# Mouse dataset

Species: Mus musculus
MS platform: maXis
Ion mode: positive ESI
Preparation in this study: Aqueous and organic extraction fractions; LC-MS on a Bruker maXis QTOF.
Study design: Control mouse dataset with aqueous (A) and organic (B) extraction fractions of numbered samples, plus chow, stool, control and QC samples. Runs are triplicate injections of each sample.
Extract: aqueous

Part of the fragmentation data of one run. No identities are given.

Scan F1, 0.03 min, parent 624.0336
<peaks>
540.006 ... 13;
558.016 ... 5;
622.028 ... 100
</peaks>

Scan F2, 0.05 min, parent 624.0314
<peaks>
475.992 ... 5;
477.989 ... 5;
540.007 ... 14;
558.018 ... 6;
622.029 ... 100;
624.032 ... 4
</peaks>

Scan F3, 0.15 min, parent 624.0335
<peaks>
475.995 ... 5;
477.988 ... 6;
540.003 ... 16;
558.016 ... 5;
622.028 ... 100
</peaks>

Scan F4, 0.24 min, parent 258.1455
<peaks>
98.984 ... 17;
104.107 ... 70;
105.114 ... 5;
125.000 ... 100;
126.003 ... 4;
166.062 ... 35;
184.073 ... 66;
185.079 ... 5
</peaks>

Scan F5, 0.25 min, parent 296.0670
<peaks>
104.108 ... 100;
105.111 ... 6;
114.896 ... 5;
123.093 ... 7;
130.103 ... 9;
148.002 ... 14;
164.931 ... 8;
165.084 ... 6;
166.098 ... 6;
179.091 ... 6;
236.992 ... 49;
251.038 ... 6;
261.931 ... 6;
296.065 ... 25
</peaks>

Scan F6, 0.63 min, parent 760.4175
<peaks>
155.082 ... 7;
184.071 ... 7;
201.084 ... 11;
214.161 ... 6;
226.117 ... 9;
329.141 ... 8;
373.173 ... 9;
388.251 ... 10;
390.197 ... 9;
501.226 ... 11;
517.295 ... 8;
614.314 ... 7;
758.375 ... 6;
760.418 ... 100
</peaks>

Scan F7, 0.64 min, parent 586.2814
<peaks>
110.070 ... 42;
185.093 ... 79;
199.106 ... 35;
213.088 ... 85;
215.133 ... 100;
227.062 ... 63;
242.147 ... 28;
243.109 ... 84;
244.092 ... 56;
261.119 ... 43;
326.170 ... 49;
343.191 ... 38;
454.224 ... 34;
586.285 ... 37
</peaks>

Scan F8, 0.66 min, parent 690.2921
<peaks>
133.061 ... 32;
231.098 ... 34;
241.080 ... 54;
244.091 ... 100;
258.110 ... 35;
261.125 ... 74;
356.109 ... 68;
373.132 ... 42;
374.129 ... 36;
456.163 ... 34;
484.169 ... 39;
502.171 ... 44;
527.156 ... 37;
573.214 ... 51
</peaks>

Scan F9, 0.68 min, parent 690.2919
<peaks>
133.061 ... 52;
241.082 ... 68;
244.092 ... 100;
261.129 ... 83;
315.133 ... 60;
338.097 ... 53;
356.112 ... 90;
373.136 ... 84;
484.168 ... 74;
502.176 ... 74;
555.207 ... 43;
573.214 ... 56;
574.213 ... 46;
690.287 ... 55
</peaks>

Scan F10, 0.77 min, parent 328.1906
<peaks>
125.072 ... 38;
129.102 ... 62;
130.085 ... 55;
147.113 ... 52;
155.079 ... 43;
157.098 ... 45;
185.090 ... 36;
193.132 ... 78;
195.072 ... 35;
220.146 ... 43;
221.126 ... 59;
234.145 ... 100;
263.136 ... 42;
291.134 ... 45
</peaks>

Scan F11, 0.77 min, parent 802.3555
<peaks>
183.149 ... 20;
213.087 ... 46;
243.107 ... 28;
326.168 ... 23;
327.129 ... 20;
442.159 ... 24;
454.227 ... 63;
455.228 ... 20;
459.183 ... 24;
477.193 ... 37;
568.277 ... 25;
669.322 ... 25;
785.324 ... 34;
802.355 ... 100
</peaks>

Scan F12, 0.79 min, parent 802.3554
<peaks>
185.092 ... 26;
213.086 ... 61;
243.108 ... 20;
308.158 ... 22;
326.169 ... 42;
343.198 ... 22;
454.227 ... 88;
459.184 ... 27;
460.174 ... 25;
477.191 ... 46;
568.273 ... 22;
669.316 ... 32;
670.308 ... 22;
802.353 ... 100
</peaks>

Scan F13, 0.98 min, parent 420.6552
<peaks>
136.077 ... 34;
158.091 ... 35;
173.131 ... 33;
175.115 ... 44;
183.149 ... 41;
188.069 ... 38;
211.146 ... 33;
232.101 ... 58;
233.098 ... 35;
246.101 ... 39;
274.107 ... 41;
287.130 ... 57;
341.132 ... 36;
363.141 ... 100
</peaks>

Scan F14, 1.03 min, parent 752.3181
<peaks>
120.081 ... 47;
186.080 ... 35;
229.096 ... 37;
262.115 ... 34;
279.143 ... 39;
315.129 ... 32;
363.150 ... 34;
372.154 ... 34;
374.150 ... 32;
390.178 ... 49;
491.216 ... 48;
628.245 ... 31;
734.302 ... 31;
752.323 ... 100
</peaks>

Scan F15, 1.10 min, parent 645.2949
<peaks>
129.100 ... 39;
183.148 ... 28;
185.092 ... 67;
196.059 ... 19;
198.088 ... 21;
213.084 ... 100;
217.083 ... 21;
245.074 ... 23;
326.164 ... 35;
359.193 ... 36;
377.195 ... 23;
442.160 ... 20;
506.242 ... 24;
588.270 ... 24
</peaks>

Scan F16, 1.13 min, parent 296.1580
<peaks>
120.081 ... 100;
121.084 ... 19;
136.062 ... 68;
136.078 ... 21;
166.058 ... 18;
166.086 ... 41;
167.086 ... 14;
179.059 ... 19;
181.091 ... 17;
186.092 ... 16;
192.107 ... 15;
231.109 ... 15;
232.111 ... 15;
296.155 ... 48
</peaks>

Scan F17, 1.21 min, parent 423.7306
<peaks>
102.052 ... 31;
110.073 ... 22;
120.080 ... 75;
121.082 ... 22;
129.103 ... 51;
136.074 ... 100;
173.053 ... 22;
175.116 ... 20;
207.112 ... 64;
211.110 ... 19;
235.104 ... 20;
255.144 ... 39;
288.084 ... 20;
343.206 ... 22
</peaks>

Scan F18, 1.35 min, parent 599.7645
<peaks>
102.056 ... 12;
129.098 ... 17;
136.075 ... 100;
137.080 ... 24;
141.100 ... 16;
155.079 ... 14;
175.069 ... 12;
227.102 ... 13;
235.139 ... 13;
348.116 ... 13;
362.202 ... 11;
433.238 ... 16;
480.113 ... 13;
501.268 ... 11
</peaks>

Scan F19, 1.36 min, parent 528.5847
<peaks>
110.071 ... 24;
129.103 ... 55;
141.100 ... 31;
143.079 ... 23;
143.117 ... 51;
147.116 ... 21;
175.115 ... 25;
187.143 ... 100;
201.106 ... 22;
203.105 ... 29;
231.087 ... 21;
279.132 ... 60;
301.196 ... 24;
412.181 ... 27
</peaks>

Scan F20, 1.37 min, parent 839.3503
<peaks>
207.112 ... 19;
217.154 ... 30;
235.104 ... 19;
243.106 ... 25;
292.127 ... 18;
366.175 ... 19;
474.194 ... 18;
548.229 ... 20;
588.236 ... 29;
605.248 ... 14;
606.242 ... 27;
750.299 ... 17;
822.303 ... 15;
839.347 ... 100
</peaks>

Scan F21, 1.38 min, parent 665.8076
<peaks>
118.088 ... 21;
126.054 ... 22;
195.082 ... 19;
203.102 ... 39;
231.096 ... 73;
283.176 ... 27;
360.140 ... 21;
484.226 ... 19;
488.189 ... 19;
527.238 ... 21;
622.026 ... 100;
623.038 ... 34;
638.282 ... 26;
664.273 ... 20
</peaks>

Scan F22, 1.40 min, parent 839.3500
<peaks>
207.109 ... 26;
217.152 ... 42;
235.107 ... 23;
243.109 ... 35;
292.127 ... 28;
321.157 ... 27;
366.178 ... 46;
460.181 ... 26;
473.191 ... 23;
477.206 ... 36;
516.210 ... 24;
588.246 ... 31;
606.252 ... 38;
839.350 ... 100
</peaks>

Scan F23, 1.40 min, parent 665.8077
<peaks>
129.102 ... 19;
140.068 ... 25;
156.078 ... 18;
185.088 ... 18;
203.100 ... 60;
204.100 ... 20;
231.097 ... 41;
342.130 ... 20;
360.139 ... 23;
427.175 ... 17;
488.201 ... 24;
622.033 ... 100;
655.747 ... 21;
664.278 ... 24
</peaks>

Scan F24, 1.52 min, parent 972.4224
<peaks>
208.105 ... 14;
315.139 ... 22;
395.159 ... 30;
426.171 ... 15;
432.145 ... 24;
524.197 ... 36;
544.228 ... 17;
561.266 ... 14;
639.234 ... 19;
750.288 ... 17;
838.319 ... 17;
954.415 ... 23;
955.399 ... 14;
972.418 ... 100
</peaks>

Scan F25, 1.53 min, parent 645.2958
<peaks>
147.112 ... 20;
183.148 ... 22;
185.091 ... 92;
196.059 ... 28;
211.145 ... 17;
213.086 ... 100;
226.079 ... 20;
248.158 ... 44;
308.158 ... 20;
326.170 ... 31;
359.191 ... 17;
377.202 ... 19;
506.247 ... 26;
645.294 ... 48
</peaks>

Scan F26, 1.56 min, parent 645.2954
<peaks>
147.114 ... 16;
183.148 ... 33;
185.092 ... 94;
196.060 ... 25;
213.086 ... 100;
214.092 ... 17;
226.082 ... 16;
245.076 ... 18;
248.161 ... 58;
326.171 ... 46;
442.155 ... 18;
454.231 ... 21;
506.243 ... 22;
645.294 ... 49
</peaks>

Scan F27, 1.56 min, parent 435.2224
<peaks>
110.071 ... 100;
169.133 ... 37;
171.112 ... 53;
175.116 ... 26;
197.127 ... 42;
203.101 ... 58;
209.138 ... 32;
211.144 ... 29;
237.135 ... 45;
267.111 ... 40;
318.125 ... 39;
336.129 ... 40;
354.141 ... 70;
356.194 ... 42
</peaks>

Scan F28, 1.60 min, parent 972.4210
<peaks>
187.071 ... 27;
316.128 ... 23;
395.146 ... 26;
524.208 ... 20;
528.196 ... 21;
767.274 ... 26;
768.288 ... 21;
838.326 ... 38;
839.325 ... 23;
839.340 ... 22;
954.395 ... 27;
954.457 ... 23;
955.415 ... 34;
972.422 ... 100
</peaks>

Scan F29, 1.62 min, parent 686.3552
<peaks>
203.104 ... 35;
238.121 ... 20;
276.126 ... 18;
280.129 ... 18;
325.180 ... 18;
331.198 ... 60;
341.150 ... 17;
381.891 ... 18;
387.206 ... 18;
406.217 ... 17;
622.034 ... 100;
623.026 ... 54;
630.728 ... 17;
686.362 ... 58
</peaks>

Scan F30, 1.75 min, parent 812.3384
<peaks>
216.102 ... 25;
299.133 ... 24;
305.122 ... 22;
363.163 ... 22;
432.187 ... 26;
433.190 ... 27;
464.206 ... 19;
522.224 ... 21;
544.205 ... 20;
578.233 ... 30;
723.288 ... 21;
781.393 ... 21;
794.323 ... 20;
812.341 ... 100
</peaks>

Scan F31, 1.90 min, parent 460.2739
<peaks>
129.066 ... 25;
136.075 ... 26;
147.112 ... 20;
155.079 ... 31;
169.135 ... 35;
196.143 ... 75;
197.129 ... 71;
203.104 ... 25;
214.155 ... 100;
215.139 ... 26;
224.135 ... 38;
229.150 ... 25;
242.151 ... 33;
331.195 ... 24
</peaks>

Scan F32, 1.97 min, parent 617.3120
<peaks>
114.054 ... 55;
126.089 ... 56;
129.104 ... 42;
201.124 ... 52;
212.100 ... 64;
217.076 ... 60;
243.099 ... 48;
245.077 ... 77;
272.166 ... 57;
316.145 ... 51;
360.144 ... 49;
540.006 ... 100;
558.016 ... 42;
617.309 ... 71
</peaks>

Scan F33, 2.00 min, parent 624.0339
<peaks>
477.991 ... 7;
540.005 ... 14;
558.014 ... 5;
622.029 ... 100
</peaks>

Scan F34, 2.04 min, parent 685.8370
<peaks>
101.070 ... 9;
146.058 ... 10;
155.079 ... 15;
185.092 ... 11;
353.177 ... 15;
406.201 ... 11;
408.704 ... 10;
464.396 ... 9;
540.000 ... 12;
622.029 ... 100;
623.024 ... 30;
656.324 ... 9;
684.309 ... 9;
685.835 ... 25
</peaks>

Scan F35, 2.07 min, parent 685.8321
<peaks>
127.084 ... 10;
202.079 ... 10;
244.129 ... 13;
331.206 ... 11;
355.302 ... 10;
408.185 ... 10;
483.743 ... 10;
489.692 ... 10;
548.724 ... 10;
560.273 ... 13;
562.280 ... 12;
622.028 ... 100;
623.025 ... 31;
685.837 ... 31
</peaks>

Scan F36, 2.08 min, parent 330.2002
<peaks>
103.054 ... 24;
110.077 ... 23;
116.068 ... 37;
120.079 ... 31;
127.086 ... 21;
130.084 ... 23;
136.075 ... 100;
147.111 ... 22;
156.074 ... 23;
158.093 ... 33;
168.063 ... 36;
195.112 ... 25;
199.105 ... 23;
246.070 ... 24
</peaks>

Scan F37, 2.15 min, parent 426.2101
<peaks>
120.079 ... 19;
130.085 ... 22;
136.075 ... 74;
147.114 ... 22;
181.061 ... 33;
217.082 ... 55;
226.153 ... 26;
237.121 ... 45;
244.164 ... 100;
245.075 ... 33;
245.168 ... 19;
265.115 ... 17;
328.103 ... 19;
417.203 ... 16
</peaks>

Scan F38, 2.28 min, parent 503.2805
<peaks>
154.099 ... 45;
155.079 ... 100;
159.113 ... 37;
172.108 ... 67;
182.092 ... 34;
183.073 ... 38;
186.119 ... 31;
200.101 ... 65;
205.118 ... 63;
281.161 ... 34;
282.140 ... 54;
299.170 ... 28;
350.174 ... 34;
368.207 ... 28
</peaks>

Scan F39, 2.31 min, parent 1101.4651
<peaks>
284.121 ... 26;
385.168 ... 17;
413.164 ... 51;
414.169 ... 20;
528.189 ... 42;
638.230 ... 20;
656.250 ... 18;
844.369 ... 94;
845.375 ... 51;
914.364 ... 16;
966.381 ... 26;
984.389 ... 20;
985.383 ... 16;
1101.471 ... 100
</peaks>

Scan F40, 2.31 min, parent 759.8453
<peaks>
129.103 ... 48;
185.091 ... 42;
213.084 ... 100;
248.124 ... 46;
249.125 ... 28;
266.105 ... 28;
326.176 ... 43;
343.197 ... 36;
434.168 ... 27;
443.151 ... 25;
454.223 ... 27;
458.255 ... 29;
757.338 ... 29;
759.850 ... 65
</peaks>

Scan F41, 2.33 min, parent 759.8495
<peaks>
129.098 ... 62;
183.149 ... 46;
185.090 ... 69;
213.084 ... 88;
230.151 ... 62;
242.150 ... 36;
244.107 ... 41;
248.124 ... 60;
341.184 ... 33;
454.226 ... 39;
477.259 ... 43;
571.271 ... 36;
757.339 ... 43;
759.846 ... 100
</peaks>

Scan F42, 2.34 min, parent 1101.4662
<peaks>
284.124 ... 13;
413.163 ... 14;
528.191 ... 24;
657.268 ... 9;
670.260 ... 15;
671.263 ... 11;
727.292 ... 14;
827.359 ... 11;
844.368 ... 67;
845.353 ... 34;
846.377 ... 20;
966.392 ... 12;
984.406 ... 19;
1101.464 ... 100
</peaks>

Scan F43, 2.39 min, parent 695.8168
<peaks>
129.101 ... 39;
183.148 ... 20;
185.090 ... 32;
213.088 ... 100;
230.148 ... 29;
245.075 ... 28;
259.093 ... 28;
326.172 ... 28;
332.131 ... 20;
356.106 ... 21;
514.170 ... 19;
571.198 ... 24;
638.318 ... 19;
695.818 ... 24
</peaks>

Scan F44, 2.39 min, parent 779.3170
<peaks>
120.080 ... 23;
228.098 ... 24;
284.125 ... 33;
320.124 ... 45;
355.158 ... 56;
460.203 ... 70;
461.205 ... 27;
528.209 ... 23;
546.215 ... 25;
603.246 ... 23;
674.279 ... 56;
675.269 ... 24;
777.377 ... 28;
779.316 ... 100
</peaks>

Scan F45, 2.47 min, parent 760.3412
<peaks>
129.102 ... 61;
183.149 ... 21;
185.091 ... 53;
196.059 ... 17;
213.086 ... 100;
230.151 ... 27;
249.108 ... 31;
326.171 ... 55;
377.204 ... 32;
454.229 ... 28;
478.252 ... 23;
568.271 ... 14;
686.824 ... 15;
760.339 ... 84
</peaks>

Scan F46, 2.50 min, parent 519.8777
<peaks>
129.101 ... 100;
141.102 ... 50;
148.060 ... 73;
183.148 ... 59;
185.093 ... 59;
226.084 ... 43;
283.101 ... 43;
287.125 ... 45;
296.134 ... 52;
318.145 ... 63;
341.184 ... 44;
354.132 ... 46;
404.652 ... 49;
481.545 ... 44
</peaks>

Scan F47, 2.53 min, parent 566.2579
<peaks>
102.057 ... 51;
110.072 ... 80;
120.086 ... 40;
129.066 ... 33;
129.102 ... 42;
136.078 ... 63;
155.081 ... 33;
187.072 ... 29;
187.143 ... 28;
201.086 ... 100;
252.108 ... 32;
352.174 ... 35;
493.259 ... 82;
509.200 ... 30
</peaks>

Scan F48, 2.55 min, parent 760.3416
<peaks>
129.103 ... 58;
183.149 ... 21;
185.092 ... 63;
196.060 ... 20;
213.087 ... 100;
230.149 ... 34;
249.108 ... 37;
308.160 ... 12;
326.170 ... 48;
377.201 ... 31;
454.228 ... 37;
478.248 ... 19;
751.833 ... 13;
760.340 ... 96
</peaks>

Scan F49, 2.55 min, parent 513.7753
<peaks>
129.101 ... 25;
155.081 ... 27;
169.095 ... 31;
175.118 ... 26;
185.092 ... 26;
185.163 ... 100;
201.123 ... 22;
209.089 ... 36;
213.157 ... 55;
244.165 ... 25;
258.145 ... 22;
272.172 ... 26;
298.138 ... 22;
444.241 ... 36
</peaks>

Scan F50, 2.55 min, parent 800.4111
<peaks>
101.071 ... 35;
217.116 ... 21;
226.119 ... 38;
297.153 ... 47;
318.173 ... 21;
325.180 ... 29;
396.224 ... 71;
483.255 ... 20;
540.275 ... 23;
566.290 ... 66;
567.289 ... 26;
584.299 ... 51;
798.284 ... 29;
800.409 ... 100
</peaks>

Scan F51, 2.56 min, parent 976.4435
<peaks>
255.140 ... 4;
256.147 ... 5;
272.168 ... 9;
343.203 ... 16;
344.207 ... 4;
440.217 ... 4;
458.237 ... 15;
460.177 ... 6;
478.204 ... 4;
519.218 ... 6;
701.323 ... 4;
762.318 ... 4;
817.256 ... 4;
976.444 ... 100
</peaks>

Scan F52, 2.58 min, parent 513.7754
<peaks>
129.102 ... 18;
181.096 ... 15;
183.151 ... 21;
185.164 ... 100;
209.091 ... 25;
213.159 ... 42;
240.135 ... 18;
242.113 ... 33;
258.145 ... 20;
272.171 ... 17;
276.155 ... 16;
298.137 ... 27;
347.189 ... 26;
444.242 ... 47
</peaks>

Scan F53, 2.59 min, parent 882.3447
<peaks>
207.111 ... 16;
227.102 ... 32;
284.123 ... 17;
371.156 ... 12;
407.155 ... 19;
458.185 ... 19;
476.197 ... 88;
477.204 ... 30;
633.248 ... 14;
634.254 ... 16;
648.243 ... 12;
690.267 ... 15;
777.298 ... 20;
882.346 ... 100
</peaks>

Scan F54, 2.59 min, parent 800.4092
<peaks>
101.072 ... 28;
201.120 ... 53;
217.120 ... 31;
226.117 ... 35;
229.118 ... 51;
297.159 ... 27;
325.186 ... 25;
368.228 ... 30;
396.222 ... 33;
397.237 ... 21;
483.251 ... 32;
566.290 ... 65;
584.297 ... 30;
800.415 ... 100
</peaks>

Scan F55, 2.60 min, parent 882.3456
<peaks>
207.113 ... 18;
227.102 ... 25;
284.124 ... 19;
371.152 ... 25;
399.149 ... 16;
458.187 ... 20;
476.198 ... 100;
477.200 ... 28;
591.225 ... 14;
633.246 ... 17;
648.242 ... 12;
690.267 ... 18;
777.306 ... 19;
882.346 ... 90
</peaks>

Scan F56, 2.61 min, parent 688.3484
<peaks>
102.054 ... 21;
147.114 ... 16;
171.078 ... 10;
201.121 ... 11;
217.081 ... 13;
218.151 ... 38;
229.082 ... 26;
230.086 ... 10;
245.076 ... 47;
331.234 ... 21;
358.124 ... 62;
471.207 ... 22;
609.282 ... 16;
688.348 ... 100
</peaks>

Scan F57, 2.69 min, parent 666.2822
<peaks>
147.074 ... 26;
167.083 ... 26;
187.071 ... 38;
203.102 ... 100;
231.097 ... 63;
241.084 ... 36;
244.092 ... 47;
258.109 ... 46;
284.124 ... 32;
360.134 ... 46;
377.168 ... 25;
413.164 ... 37;
488.200 ... 67;
528.194 ... 37
</peaks>

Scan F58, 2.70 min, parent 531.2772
<peaks>
130.085 ... 25;
131.119 ... 29;
136.074 ... 51;
145.102 ... 24;
171.075 ... 32;
175.119 ... 36;
185.090 ... 31;
199.107 ... 27;
200.137 ... 24;
215.140 ... 30;
217.083 ... 29;
217.114 ... 26;
227.103 ... 36;
229.153 ... 100
</peaks>

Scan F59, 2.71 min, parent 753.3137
<peaks>
148.058 ... 56;
183.147 ... 35;
185.092 ... 49;
213.086 ... 60;
216.098 ... 51;
231.099 ... 36;
249.108 ... 100;
326.173 ... 57;
346.122 ... 34;
447.170 ... 31;
454.230 ... 42;
705.246 ... 30;
744.315 ... 44;
744.809 ... 52
</peaks>

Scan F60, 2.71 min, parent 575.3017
<peaks>
129.102 ... 16;
185.164 ... 100;
186.168 ... 19;
187.107 ... 18;
189.087 ... 15;
213.158 ... 31;
217.082 ... 25;
234.144 ... 33;
290.098 ... 14;
333.214 ... 16;
337.108 ... 11;
488.165 ... 17;
488.234 ... 11;
506.176 ... 17
</peaks>

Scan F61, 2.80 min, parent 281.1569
<peaks>
110.071 ... 100;
111.074 ... 10;
144.084 ... 20;
166.061 ... 13;
172.078 ... 11;
178.134 ... 22;
189.106 ... 21;
194.091 ... 16;
223.154 ... 8;
234.123 ... 12;
239.113 ... 17;
249.097 ... 10;
251.149 ... 17;
267.108 ... 11
</peaks>

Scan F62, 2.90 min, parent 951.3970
<peaks>
311.135 ... 2;
370.183 ... 2;
388.728 ... 2;
418.070 ... 2;
477.161 ... 2;
521.207 ... 2;
590.265 ... 2;
617.246 ... 2;
648.257 ... 3;
700.309 ... 2;
831.811 ... 2;
948.455 ... 2;
949.421 ... 2;
951.401 ... 100
</peaks>

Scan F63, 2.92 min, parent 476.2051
<peaks>
131.993 ... 34;
145.059 ... 31;
173.128 ... 29;
175.119 ... 91;
177.014 ... 23;
201.123 ... 26;
205.009 ... 28;
219.026 ... 81;
229.010 ... 34;
240.133 ... 28;
269.125 ... 29;
287.135 ... 34;
304.162 ... 44;
403.229 ... 100
</peaks>

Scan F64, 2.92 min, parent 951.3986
<peaks>
215.134 ... 5;
247.017 ... 3;
287.136 ... 5;
460.199 ... 4;
531.166 ... 3;
549.172 ... 3;
648.251 ... 4;
668.258 ... 3;
706.824 ... 3;
905.404 ... 4;
934.384 ... 5;
948.427 ... 4;
949.471 ... 5;
951.399 ... 100
</peaks>

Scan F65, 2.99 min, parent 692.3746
<peaks>
102.055 ... 32;
129.102 ... 55;
141.099 ... 29;
169.097 ... 80;
213.087 ... 52;
240.136 ... 41;
241.081 ... 40;
332.146 ... 28;
342.128 ... 100;
360.133 ... 31;
373.156 ... 30;
413.166 ... 53;
444.187 ... 44;
557.278 ... 31
</peaks>

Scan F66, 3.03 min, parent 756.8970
<peaks>
195.074 ... 21;
211.139 ... 17;
212.101 ... 44;
240.095 ... 16;
266.148 ... 42;
307.176 ... 31;
308.161 ... 66;
325.185 ... 58;
386.204 ... 20;
595.315 ... 18;
747.372 ... 17;
749.377 ... 20;
754.390 ... 21;
756.895 ... 100
</peaks>

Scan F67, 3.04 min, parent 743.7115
<peaks>
129.101 ... 99;
130.084 ... 40;
168.065 ... 69;
203.101 ... 100;
230.116 ... 65;
231.097 ... 72;
258.109 ... 42;
387.178 ... 49;
416.188 ... 50;
515.256 ... 44;
533.253 ... 47;
594.811 ... 51;
601.292 ... 41;
743.711 ... 98
</peaks>

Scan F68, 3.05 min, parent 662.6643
<peaks>
129.101 ... 100;
183.150 ... 33;
184.106 ... 32;
195.075 ... 56;
212.101 ... 44;
215.140 ... 29;
240.096 ... 41;
240.133 ... 35;
258.101 ... 33;
266.151 ... 46;
308.161 ... 96;
325.185 ... 99;
619.307 ... 30;
656.356 ... 29
</peaks>

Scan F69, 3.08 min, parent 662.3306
<peaks>
129.102 ... 80;
195.072 ... 59;
212.103 ... 38;
216.135 ... 41;
217.080 ... 48;
218.080 ... 36;
220.146 ... 34;
238.117 ... 36;
241.084 ... 35;
266.149 ... 46;
308.161 ... 76;
313.190 ... 62;
325.186 ... 100;
660.335 ... 44
</peaks>

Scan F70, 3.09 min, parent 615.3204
<peaks>
120.078 ... 55;
129.103 ... 51;
155.120 ... 38;
159.078 ... 48;
183.116 ... 38;
185.165 ... 100;
187.069 ... 39;
187.144 ... 46;
197.127 ... 37;
199.112 ... 39;
201.123 ... 62;
213.161 ... 56;
258.146 ... 44;
510.263 ... 40
</peaks>

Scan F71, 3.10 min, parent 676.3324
<peaks>
102.055 ... 39;
110.071 ... 66;
129.102 ... 100;
203.100 ... 68;
205.091 ... 42;
213.084 ... 52;
222.124 ... 74;
230.117 ... 48;
240.131 ... 49;
456.211 ... 48;
589.249 ... 43;
610.325 ... 55;
611.321 ... 61;
674.422 ... 38
</peaks>

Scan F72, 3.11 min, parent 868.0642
<peaks>
129.103 ... 40;
183.149 ... 28;
185.091 ... 58;
213.086 ... 100;
242.151 ... 23;
283.177 ... 22;
326.169 ... 51;
327.174 ... 21;
454.229 ... 35;
460.206 ... 35;
843.419 ... 46;
844.414 ... 20;
866.342 ... 28;
868.068 ... 90
</peaks>

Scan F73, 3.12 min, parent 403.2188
<peaks>
110.072 ... 100;
120.081 ... 89;
129.102 ... 66;
136.074 ... 56;
143.118 ... 57;
147.114 ... 66;
157.099 ... 47;
157.133 ... 57;
159.089 ... 85;
171.115 ... 47;
175.117 ... 66;
187.139 ... 55;
201.124 ... 74;
215.138 ... 56
</peaks>

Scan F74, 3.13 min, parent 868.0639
<peaks>
129.102 ... 25;
185.091 ... 63;
213.086 ... 100;
227.100 ... 21;
283.177 ... 27;
298.175 ... 23;
326.171 ... 55;
343.192 ... 27;
454.231 ... 31;
460.204 ... 37;
527.246 ... 21;
843.417 ... 32;
866.341 ... 36;
868.065 ... 77
</peaks>

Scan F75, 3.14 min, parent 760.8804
<peaks>
169.096 ... 38;
213.086 ... 24;
240.133 ... 29;
324.118 ... 18;
342.130 ... 100;
360.136 ... 20;
408.224 ... 23;
413.168 ... 52;
431.169 ... 20;
444.244 ... 31;
445.247 ... 17;
545.798 ... 22;
612.338 ... 35;
613.332 ... 18
</peaks>

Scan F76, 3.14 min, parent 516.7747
<peaks>
102.058 ... 46;
110.071 ... 60;
120.079 ... 48;
129.101 ... 69;
136.076 ... 46;
141.102 ... 49;
158.091 ... 46;
161.091 ... 71;
175.117 ... 100;
187.108 ... 59;
189.089 ... 46;
216.137 ... 46;
228.093 ... 48;
228.178 ... 54
</peaks>

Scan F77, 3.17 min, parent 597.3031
<peaks>
102.056 ... 34;
129.102 ... 100;
146.062 ... 44;
174.057 ... 85;
175.119 ... 32;
187.106 ... 35;
215.136 ... 30;
226.117 ... 29;
303.100 ... 63;
319.172 ... 55;
533.776 ... 40;
582.303 ... 51;
582.803 ... 53;
597.304 ... 29
</peaks>

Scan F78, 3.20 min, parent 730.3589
<peaks>
118.085 ... 27;
145.061 ... 28;
187.068 ... 20;
215.139 ... 100;
216.141 ... 22;
243.132 ... 28;
274.104 ... 87;
358.126 ... 20;
359.193 ... 20;
387.186 ... 21;
403.149 ... 26;
488.233 ... 23;
516.226 ... 54;
517.233 ... 20
</peaks>

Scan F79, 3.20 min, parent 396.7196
<peaks>
110.073 ... 75;
115.052 ... 24;
120.080 ... 65;
129.100 ... 41;
130.084 ... 27;
136.075 ... 32;
143.117 ... 27;
147.110 ... 36;
175.115 ... 29;
183.150 ... 54;
190.098 ... 31;
201.123 ... 27;
226.157 ... 26;
229.156 ... 100
</peaks>

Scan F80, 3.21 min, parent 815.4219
<peaks>
258.106 ... 25;
258.145 ... 26;
286.140 ... 58;
342.127 ... 38;
357.176 ... 72;
371.192 ... 43;
442.229 ... 69;
442.268 ... 26;
470.263 ... 67;
541.295 ... 48;
709.352 ... 42;
726.377 ... 51;
727.377 ... 30;
815.420 ... 100
</peaks>

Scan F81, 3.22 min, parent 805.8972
<peaks>
169.097 ... 38;
187.105 ... 23;
213.087 ... 28;
298.140 ... 34;
342.128 ... 100;
343.132 ... 27;
360.141 ... 45;
413.166 ... 73;
472.278 ... 43;
473.282 ... 24;
541.257 ... 27;
590.811 ... 39;
591.309 ... 25;
640.363 ... 52
</peaks>

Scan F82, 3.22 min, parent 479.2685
<peaks>
110.071 ... 85;
115.088 ... 53;
120.081 ... 68;
129.101 ... 100;
141.103 ... 51;
155.081 ... 55;
159.091 ... 73;
169.130 ... 56;
171.113 ... 83;
175.118 ... 86;
201.122 ... 54;
274.184 ... 54;
300.157 ... 59;
446.199 ... 54
</peaks>

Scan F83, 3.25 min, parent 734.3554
<peaks>
244.128 ... 34;
245.074 ... 40;
260.123 ... 43;
296.090 ... 39;
332.106 ... 34;
357.138 ... 37;
375.143 ... 36;
397.136 ... 70;
415.146 ... 53;
468.168 ... 46;
469.175 ... 40;
486.184 ... 78;
504.192 ... 100;
617.273 ... 46
</peaks>

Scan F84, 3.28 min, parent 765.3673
<peaks>
110.073 ... 30;
167.091 ... 13;
175.118 ... 19;
178.136 ... 15;
195.086 ... 20;
252.109 ... 15;
337.196 ... 25;
365.195 ... 20;
422.213 ... 18;
488.280 ... 13;
622.295 ... 13;
651.806 ... 16;
745.381 ... 15;
765.369 ... 100
</peaks>

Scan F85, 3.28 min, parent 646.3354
<peaks>
110.071 ... 57;
120.081 ... 87;
129.100 ... 57;
159.091 ... 41;
173.130 ... 40;
175.119 ... 49;
191.118 ... 98;
197.126 ... 44;
199.108 ... 38;
201.123 ... 47;
204.131 ... 40;
215.137 ... 44;
219.113 ... 80;
644.403 ... 100
</peaks>

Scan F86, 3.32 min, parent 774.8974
<peaks>
169.097 ... 31;
213.087 ... 22;
240.133 ... 54;
241.082 ... 28;
342.129 ... 100;
343.131 ... 20;
360.136 ... 22;
413.164 ... 65;
414.166 ... 19;
431.177 ... 25;
472.276 ... 48;
479.260 ... 19;
559.807 ... 20;
640.363 ... 36
</peaks>

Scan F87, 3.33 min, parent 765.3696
<peaks>
110.071 ... 34;
147.111 ... 20;
167.093 ... 24;
175.118 ... 20;
195.086 ... 25;
337.195 ... 32;
372.223 ... 17;
533.236 ... 69;
534.239 ... 33;
622.297 ... 17;
680.826 ... 17;
756.869 ... 18;
763.359 ... 19;
765.366 ... 100
</peaks>

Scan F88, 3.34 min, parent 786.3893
<peaks>
129.101 ... 37;
130.084 ... 28;
200.138 ... 52;
240.132 ... 55;
241.082 ... 38;
258.145 ... 28;
259.087 ... 35;
342.127 ... 88;
360.138 ... 29;
413.163 ... 56;
431.168 ... 27;
472.275 ... 34;
570.811 ... 27;
786.385 ... 100
</peaks>

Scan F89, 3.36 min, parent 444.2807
<peaks>
110.072 ... 83;
120.080 ... 100;
129.102 ... 91;
136.076 ... 78;
141.103 ... 41;
147.114 ... 73;
169.095 ... 45;
173.091 ... 40;
173.125 ... 73;
175.119 ... 53;
197.129 ... 71;
226.120 ... 63;
229.119 ... 43;
240.132 ... 44
</peaks>

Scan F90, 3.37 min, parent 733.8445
<peaks>
147.113 ... 5;
187.071 ... 9;
227.066 ... 35;
245.076 ... 26;
248.160 ... 11;
258.108 ... 6;
288.117 ... 24;
316.113 ... 100;
317.116 ... 16;
349.206 ... 16;
387.149 ... 58;
388.152 ... 10;
462.289 ... 8;
486.219 ... 12
</peaks>

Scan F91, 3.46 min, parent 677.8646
<peaks>
157.133 ... 58;
183.152 ... 21;
185.127 ... 41;
186.086 ... 32;
201.127 ... 23;
228.133 ... 100;
237.122 ... 21;
260.195 ... 22;
283.102 ... 22;
300.127 ... 28;
384.191 ... 28;
401.215 ... 24;
513.235 ... 30;
677.868 ... 26
</peaks>
